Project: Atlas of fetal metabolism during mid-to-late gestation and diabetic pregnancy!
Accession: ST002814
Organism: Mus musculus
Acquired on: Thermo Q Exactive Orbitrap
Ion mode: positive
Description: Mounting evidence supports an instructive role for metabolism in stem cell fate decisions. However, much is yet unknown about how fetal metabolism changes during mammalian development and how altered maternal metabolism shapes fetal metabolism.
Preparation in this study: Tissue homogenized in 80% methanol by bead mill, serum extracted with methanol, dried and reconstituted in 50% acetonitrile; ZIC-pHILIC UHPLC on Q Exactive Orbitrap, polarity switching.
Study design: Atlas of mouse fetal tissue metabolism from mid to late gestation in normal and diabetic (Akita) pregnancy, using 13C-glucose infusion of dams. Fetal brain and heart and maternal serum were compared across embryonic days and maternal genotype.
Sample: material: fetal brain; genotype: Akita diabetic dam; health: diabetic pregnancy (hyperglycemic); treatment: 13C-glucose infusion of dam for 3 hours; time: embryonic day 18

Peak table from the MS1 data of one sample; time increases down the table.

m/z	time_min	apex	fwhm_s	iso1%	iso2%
241.0806	9.90	4.1e4	16	-	-
146.9798	9.90	4.0e4	232	-	-
363.1490	9.90	4.0e4	16	-	-
447.0370	9.90	2.6e4	16	-	-
378.1488	9.90	2.4e4	16	-	-
753.3725	9.90	2.4e4	19	-	-
451.1652	9.90	2.4e4	16	-	-
176.1406	9.90	2.2e4	19	-	-
565.2088	9.90	1.9e4	16	-	-
217.0812	9.90	1.8e4	19	-	-
256.2626	9.90	1.3e4	104	-	-
220.1813	9.90	1.3e4	13	-	-
330.2009	9.90	9.9e3	86	-	-
256.1644	9.95	1.2e5	596	-	-
305.1589	9.95	1.2e5	19	-	-
186.9997	9.95	7.1e4	19	-	-
349.0604	9.95	5.5e4	19	-	-
290.0969	9.95	5.4e4	25	-	-
622.0681	9.95	4.0e4	44	-	-
368.0927	9.95	2.9e4	16	-	-
708.1137	9.95	2.6e4	13	-	-
384.0695	9.95	2.4e4	13	-	-
842.2529	9.95	2.2e4	13	-	-
238.1791	9.95	1.4e4	303	-	-
235.1683	9.95	1.2e4	159	-	-
144.9817	10.00	8.7e4	263	-	-
192.0496	10.00	8.0e4	19	-	-
313.1741	10.00	4.5e4	323	-	-
204.0264	10.00	3.2e4	22	-	-
426.0058	10.00	2.8e4	19	-	-
659.3270	10.00	1.6e4	22	-	-
206.0546	10.00	1.2e4	38	-	-
288.9776	10.00	1.1e4	38	-	-
192.1669	10.00	1.0e4	165	-	-
617.1526	10.06	5.2e4	19	-	-
147.1123	10.06	4.9e4	26	-	-
554.1398	10.06	4.1e4	25	-	-
917.2462	10.06	3.4e4	13	-	-
623.3168	10.06	1.9e4	38	-	-
279.1003	10.06	1.2e4	140	-	-
